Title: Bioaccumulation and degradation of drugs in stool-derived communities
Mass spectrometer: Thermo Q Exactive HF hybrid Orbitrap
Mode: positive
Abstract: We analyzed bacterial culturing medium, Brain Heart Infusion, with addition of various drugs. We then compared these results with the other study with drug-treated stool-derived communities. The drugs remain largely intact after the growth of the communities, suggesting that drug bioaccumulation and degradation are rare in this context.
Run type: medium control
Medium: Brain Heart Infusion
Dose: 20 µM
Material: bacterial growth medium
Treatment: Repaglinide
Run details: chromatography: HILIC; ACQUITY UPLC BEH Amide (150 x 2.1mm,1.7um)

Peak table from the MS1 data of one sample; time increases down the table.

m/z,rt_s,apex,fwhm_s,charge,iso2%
319.1401,169,2.1e6,2,-,-
588.2989,169,1.9e6,2,-,-
431.2137,169,1.8e6,7,-,-
274.1396,169,1.3e6,6,-,-
325.0430,169,1.2e6,2,-,-
531.2768,169,1.0e6,3,-,-
780.4972,169,1.0e6,3,-,-
98.0239,169,8.7e5,2,-,-
259.1292,169,7.6e5,2,-,-
61.0326,169,7.5e5,2,-,-
239.1502,169,7.1e5,2,-,-
660.3203,169,6.6e5,2,-,-
598.3921,169,6.1e5,1,-,-
342.0700,169,5.8e5,2,-,-
248.1132,169,5.7e5,5,-,-
346.1613,169,5.3e5,3,-,-
302.1349,169,1.7e6,2,-,-
199.0826,169,1.5e6,2,-,-
428.2867,169,1.4e6,4,-,-
398.2040,169,1.3e6,3,-,-
131.0340,169,1.0e6,2,-,-
387.1988,169,9.0e5,2,-,-
150.0761,169,9.0e5,2,-,-
239.1390,169,8.2e5,4,-,-
606.2621,169,7.3e5,2,-,-
424.2196,169,7.3e5,2,-,-
155.0427,169,7.1e5,2,-,-
72.0499,169,6.1e5,5,-,-
504.2292,169,5.5e5,3,-,-
63.2034,169,4.7e5,2,-,-
116.0344,169,4.5e6,2,-,-
631.3228,169,4.3e6,2,1,-
385.1290,169,3.1e6,2,-,-
151.0793,169,2.7e6,2,-,-
620.2771,169,2.0e6,2,-,-
436.2402,169,1.3e6,2,-,-
453.2455,169,1.3e6,3,-,-
189.0870,169,1.2e6,2,-,-
149.0576,169,1.2e6,2,-,-
162.0761,169,1.2e6,4,-,-
134.0578,169,1.1e6,2,-,-
65.0485,169,6.8e5,5,-,-
343.1617,169,6.0e5,2,-,-
241.6578,169,6.0e5,5,-,-
483.2563,169,6.0e5,3,-,-
70.0292,169,5.9e5,2,-,-
261.1938,169,5.6e5,4,-,-
188.1757,170,3.7e6,2,-,-
359.2403,170,3.6e6,5,1,-
389.2508,170,2.7e6,2,-,-
201.0870,170,2.4e6,2,-,-
678.3204,170,1.9e6,2,1,-
275.1252,170,1.6e6,2,-,-
343.1727,170,1.5e6,2,-,-
402.2712,170,1.4e6,3,-,-
393.2247,170,1.4e6,2,-,-
248.1242,170,1.1e6,3,-,-
370.2085,170,7.3e5,8,-,-
599.8562,170,7.0e5,2,-,-
186.1238,170,6.1e5,2,-,-
171.0764,170,5.6e5,2,-,-
458.2976,170,5.2e5,4,-,-
388.2193,170,4.7e5,2,-,-
301.1507,170,2.8e6,2,-,-
238.1550,170,2.5e6,2,-,-
566.2937,170,1.8e6,2,1,-
198.0526,170,1.4e6,2,-,-
379.2090,170,1.3e6,2,-,-
373.2559,170,1.2e6,4,-,-
371.2403,170,8.2e5,3,-,-
218.1864,170,7.6e5,2,-,-
422.2399,170,6.2e5,2,-,-
545.2570,170,5.4e5,2,-,-
610.3323,170,4.4e5,2,-,-
114.0664,170,4.1e5,5,-,-
113.0711,170,4.0e5,2,-,-
476.2351,170,3.5e5,3,-,-
204.0980,171,2.4e6,2,-,-
283.6503,171,1.7e6,2,2,-
131.1292,171,1.7e6,2,-,-
364.1536,171,1.5e6,2,-,-
447.2274,171,1.3e6,2,2,-
415.1937,171,1.2e6,2,-,-
408.2343,171,1.1e6,3,-,-
359.1923,171,9.0e5,2,-,-
354.2137,171,8.3e5,2,-,-
365.2182,171,7.8e5,5,-,-
374.2036,171,6.3e5,3,-,-
228.1706,171,6.2e5,3,-,-
254.1500,171,5.5e5,4,-,-
427.2303,171,4.7e5,5,-,-
272.1244,171,3.7e5,2,-,-
99.3054,171,3.3e5,2,-,-
326.1824,171,4.3e6,2,1,-
203.1392,171,3.5e6,4,-,-
274.2125,171,3.0e6,2,-,-
454.3026,171,2.7e6,3,1,-
282.1184,171,2.6e6,4,1,-
713.4196,171,2.2e6,2,1,-
723.3645,171,2.1e6,3,3,-
458.2244,171,2.0e6,3,-,-
227.6548,171,1.9e6,2,-,-
212.1395,171,1.6e6,2,-,-
511.2510,171,1.4e6,3,-,-
278.1349,171,1.4e6,3,-,-
343.2341,171,1.3e6,5,-,-
446.2253,171,9.2e5,2,-,-
533.2674,171,8.1e5,2,2,-
157.1336,171,7.3e5,3,-,-
164.1289,171,7.2e5,2,-,-
264.1688,171,7.2e5,2,-,-
385.2199,171,6.9e5,2,-,-
649.8635,171,6.9e5,4,-,-
488.3076,171,6.1e5,3,-,-
372.1878,171,5.5e5,6,-,-
460.2338,171,5.4e5,2,-,-
99.3035,171,5.2e5,2,-,-
339.1402,171,3.8e5,2,-,-
418.1931,171,3.7e5,5,-,-
334.1609,171,4.4e6,2,-,-
290.1347,171,3.8e6,3,-,-
644.3074,171,3.7e6,2,1,-
341.2185,171,2.5e6,2,1,-
315.1662,171,1.9e6,2,-,-
519.2931,171,1.5e6,3,1,-
319.1501,171,1.3e6,2,-,-
213.1711,171,1.3e6,2,-,-
351.2028,171,1.0e6,3,-,-
131.3329,171,6.4e5,3,-,-
434.2246,171,5.9e5,4,-,-
137.6100,171,5.4e5,2,-,-
172.1207,171,5.2e5,4,-,-
131.3358,171,4.6e5,2,-,-
260.1610,171,4.3e5,2,-,-
287.1716,171,3.6e5,4,-,-
100.1124,171,3.5e5,6,-,-
202.1228,171,3.3e5,6,-,-
252.1079,172,3.9e6,3,1,-
234.0973,172,2.0e6,3,-,-
463.2038,172,1.9e6,3,-,-
387.1874,172,1.7e6,2,-,-
211.1078,172,1.4e6,2,-,-
443.2183,172,1.3e6,3,2,-
502.2988,172,1.1e6,2,-,-
450.2570,172,1.0e6,3,-,-
679.6839,172,8.1e5,2,3,-
428.2143,172,7.8e5,4,-,-
214.6345,172,5.8e5,2,-,-
529.3344,172,5.5e5,2,-,-
507.2689,172,5.5e5,2,2,-
405.7817,172,5.4e5,2,-,-
596.3764,172,5.1e5,3,-,-
303.1743,172,4.9e5,2,-,-
251.6531,172,4.6e5,2,-,-
669.3561,172,4.0e5,2,-,-
98.9845,172,3.6e5,6,-,-
444.7462,172,3.5e5,3,-,-
376.1913,172,3.3e5,2,-,-
428.2617,172,2.3e6,2,1,-
600.2988,172,2.2e6,2,-,-
442.7478,172,2.0e6,2,2,-
418.2661,172,1.9e6,3,1,-
365.1054,172,1.2e6,2,-,-
403.1822,172,9.6e5,3,-,-
559.2725,172,9.3e5,2,-,-
300.1665,172,8.6e5,3,-,-
409.2203,172,8.6e5,4,-,-
318.1298,172,8.1e5,2,-,-
288.2279,172,8.0e5,2,-,-
287.1173,172,7.8e5,2,-,-
358.1720,172,7.0e5,4,-,-
485.2354,172,6.6e5,3,-,-
488.2840,172,5.6e5,2,-,-
325.1134,172,5.1e5,2,-,-
373.1833,172,5.0e5,3,-,-
103.1233,172,4.9e5,2,-,-
515.3185,172,4.5e5,2,-,-
268.1656,172,4.2e5,4,-,-
423.2233,172,3.9e5,3,-,-
452.2503,172,3.8e5,2,-,-
405.1981,173,3.2e6,3,1,13
414.2712,173,3.2e6,3,1,-
443.7428,173,2.7e6,3,2,-
170.0924,173,2.7e6,3,-,-
375.2354,173,2.7e6,3,1,-
661.3311,173,2.7e6,2,3,-
416.2140,173,2.4e6,2,1,-
724.3152,173,1.5e6,2,1,-
398.2036,173,1.1e6,2,-,-
267.1011,173,1.0e6,3,-,-
381.2135,173,8.2e5,4,-,-
174.1601,173,7.5e5,3,-,-
465.2019,173,7.0e5,2,-,-
626.3873,173,6.7e5,2,-,-
422.7352,173,6.5e5,2,-,-
414.2109,173,4.8e5,2,-,-
432.2817,173,4.3e5,4,-,-
421.1907,173,4.2e5,6,-,-
278.6766,173,3.5e5,2,-,-
129.1024,173,3.2e5,2,-,-
373.2448,173,2.6e6,3,-,-
294.1674,173,2.2e6,2,-,-
400.2554,173,1.5e6,2,-,-
187.1260,173,1.3e6,3,-,-
383.2039,173,1.2e6,4,-,-
617.6510,173,1.2e6,3,3,-
111.5591,173,1.1e6,2,-,-
435.2085,173,1.1e6,2,-,-
444.2815,173,8.7e5,6,-,-
419.1771,173,8.6e5,4,-,-
589.2828,173,8.0e5,4,-,-
111.5615,173,7.7e5,2,-,-
250.1656,173,7.3e5,2,-,-
313.6972,173,5.4e5,2,-,-
352.7268,173,5.2e5,3,-,-
376.2270,173,5.2e5,6,-,-
272.1969,173,5.2e5,4,-,-
459.2931,173,3.3e5,4,-,-
549.3036,173,3.6e6,2,1,-
369.2497,173,3.6e6,2,1,-
179.1285,173,3.6e6,2,2,-
357.2497,173,3.5e6,2,-,-
185.1285,173,3.2e6,2,2,-
360.6875,173,2.5e6,3,2,-
402.2461,173,2.3e6,3,1,-
462.2198,173,1.0e6,4,-,-
425.7244,173,9.9e5,2,-,-
384.1878,173,9.5e5,6,-,-
147.5873,173,7.9e5,2,-,-
489.2307,173,7.5e5,4,-,-
61.5447,173,6.3e5,3,-,-
247.1783,173,6.2e5,2,-,-
460.2752,173,5.6e5,2,-,-
68.5461,173,5.5e5,2,-,-
349.1905,173,5.3e5,2,-,-
612.3718,173,4.8e5,3,-,-
295.0960,173,4.6e5,3,-,-
61.5456,173,4.1e5,3,-,-
68.5472,173,3.8e5,2,-,-
679.3528,174,4.5e6,2,1,-
331.2089,174,4.2e6,2,1,-
205.0819,174,4.1e6,4,1,-
422.2503,174,2.2e6,2,1,-
374.2395,174,2.2e6,6,-,-
348.1403,174,2.1e6,2,-,-
180.0867,174,2.1e6,2,-,-
472.2895,174,2.0e6,2,-,-
345.1769,174,1.9e6,2,-,-
388.2556,174,1.8e6,6,-,-
275.1551,174,1.7e6,2,2,-
312.1670,174,1.7e6,2,-,-
416.2618,174,1.4e6,6,-,-
546.2400,174,1.2e6,4,1,-
412.2187,174,1.0e6,2,-,-
489.2766,174,9.8e5,2,-,-
198.0874,174,9.3e5,4,-,-
225.1235,174,8.6e5,2,-,-
547.2907,174,8.3e5,2,-,-
521.2769,174,7.8e5,2,-,-
764.3637,174,7.7e5,2,-,-
386.2036,174,6.9e5,3,-,-
474.2673,174,6.0e5,5,-,-
370.1723,174,5.8e5,2,-,-
318.2028,174,5.3e5,3,-,-
224.1395,174,5.0e5,5,-,-
544.3204,174,4.9e5,2,-,-
318.6769,174,4.7e5,3,-,-
621.8186,174,4.5e5,2,-,-
476.1612,174,4.4e5,2,-,-
725.3581,174,4.4e5,2,-,-
499.2986,174,4.0e5,4,-,-
365.1825,174,3.9e5,3,-,-
456.2321,174,3.7e5,2,-,-
437.2141,174,3.6e5,3,-,-
469.2408,174,3.4e5,2,-,-
338.1824,174,4.6e6,2,1,-
163.0714,174,3.7e6,2,-,-
189.1346,174,3.5e6,2,-,-
382.6861,174,2.8e6,2,2,-
74.0241,174,2.6e6,2,-,-
631.2758,174,1.8e6,2,1,-
201.0870,174,1.6e6,2,-,-
490.2148,174,1.2e6,3,1,-
802.4466,174,1.0e6,2,1,-
545.2559,174,9.8e5,2,-,-
413.7629,174,9.7e5,2,-,-
485.7722,174,9.7e5,2,-,-
522.2668,174,9.5e5,2,-,-
188.1394,174,9.5e5,2,-,-
406.1820,174,8.6e5,3,-,-
187.0714,174,8.2e5,3,-,-
504.2486,174,8.0e5,2,-,-
257.1609,174,6.0e5,3,-,-
339.1400,174,5.6e5,2,-,-
700.3264,174,5.6e5,3,-,-
240.0971,174,5.2e5,3,-,-
263.6346,174,5.2e5,3,-,-
363.2008,174,5.1e5,2,-,-
323.1450,174,4.5e5,4,-,-
402.1982,174,4.4e5,4,-,-
729.0288,174,4.3e5,2,-,-
581.8145,174,4.1e5,2,-,-
401.1781,174,4.1e5,2,-,-
444.2086,174,4.0e5,2,-,-
126.0551,174,4.0e5,2,-,-
413.2145,174,3.8e5,3,-,-
346.2088,174,3.4e5,3,-,-
618.6528,174,3.4e5,2,-,-
136.0216,174,3.1e5,7,-,-
310.1762,175,4.2e6,2,1,-
328.1062,175,4.2e6,2,1,-
259.1401,175,3.5e6,3,1,-
373.1719,175,3.2e6,2,-,-
204.0980,175,2.7e6,2,-,-
405.7113,175,1.1e6,2,2,-
368.6974,175,9.1e5,2,-,-
306.1295,175,8.7e5,3,-,-
455.2251,175,7.3e5,4,-,-
590.2997,175,6.7e5,2,2,-
306.6895,175,6.5e5,2,-,-
411.1615,175,6.2e5,2,-,-
523.2245,175,6.1e5,2,-,-
264.1079,175,6.1e5,2,-,-
470.2490,175,5.5e5,2,-,-
449.1881,175,5.2e5,3,-,-
388.1828,175,5.1e5,2,-,-
304.6518,175,5.0e5,3,-,-
265.1946,175,4.7e5,4,-,-
176.0918,175,4.6e5,2,-,-
886.4156,175,4.3e5,2,-,-
204.1233,175,4.1e5,2,-,-
171.1128,175,3.7e5,2,-,-
396.1613,175,3.3e5,2,-,-
157.1085,175,4.5e6,2,-,-
235.0925,175,4.5e6,2,1,-
305.1455,175,3.4e6,2,-,-
192.0867,175,3.0e6,2,-,-
324.0592,175,2.9e6,2,-,-
133.5844,175,2.2e6,2,-,-
403.2301,175,1.9e6,3,1,-
274.1034,175,1.6e6,2,-,-
220.0816,175,1.4e6,2,-,-
561.2515,175,1.2e6,3,1,-
408.2094,175,1.0e6,2,-,-
190.1074,175,8.2e5,4,-,-
378.1508,175,8.0e5,2,-,-
264.1190,175,7.1e5,2,-,-
546.2888,175,7.0e5,2,-,-
389.2151,175,6.8e5,2,-,-
317.1455,175,5.8e5,3,-,-
323.6650,175,5.6e5,2,2,-
222.0973,175,5.2e5,2,-,-
280.1392,175,4.3e5,3,-,-
625.3030,175,4.2e5,2,-,-
392.1661,175,4.1e5,2,-,-
125.0711,175,4.0e5,8,-,-
349.1720,175,3.6e5,2,-,-
353.2111,175,3.3e5,2,-,-
295.1137,175,4.3e6,2,-,-
253.1296,175,4.1e6,3,-,-
303.2028,175,3.4e6,3,1,-
262.1036,175,2.6e6,2,-,-
161.1285,175,2.2e6,2,-,-
646.3232,175,2.0e6,2,3,-
250.0922,175,1.8e6,2,-,-
231.0977,175,1.5e6,4,-,-
259.0926,175,1.3e6,2,-,-
178.0710,175,1.1e6,2,-,-
112.0508,175,1.1e6,2,-,-
238.0922,175,1.0e6,2,-,-
249.1452,175,9.0e5,2,-,-
292.1028,175,7.8e5,2,-,-
253.0854,175,7.6e5,2,-,-
381.7109,175,7.5e5,2,2,-
556.2986,175,7.4e5,2,2,-
344.2002,175,6.6e5,2,-,-
445.2771,175,6.2e5,2,-,-
666.9966,175,5.3e5,2,-,-
279.1980,175,5.3e5,3,-,-
762.4155,175,5.2e5,2,-,-
277.6561,175,4.5e5,2,-,-
390.9209,175,4.4e5,2,-,-
476.2715,175,4.3e5,2,-,-
334.1247,175,3.9e5,2,-,-
381.1506,175,3.2e5,2,-,-
143.1054,176,3.6e6,2,-,-
136.5896,176,3.0e6,2,-,-
285.2034,176,2.6e6,2,-,-
313.1747,176,1.2e6,2,-,-
309.1293,176,1.0e6,2,-,-
436.2406,176,7.8e5,2,-,-
435.1728,176,7.7e5,2,-,-
481.1602,176,6.5e5,2,-,-
389.1668,176,5.3e5,2,-,-
353.1556,176,4.7e5,2,-,-
197.0922,176,4.3e5,2,-,-
460.2517,176,3.9e5,6,-,-
272.1717,176,4.1e6,4,1,-
234.1084,176,3.6e6,4,1,-
476.1990,176,3.0e6,2,1,-
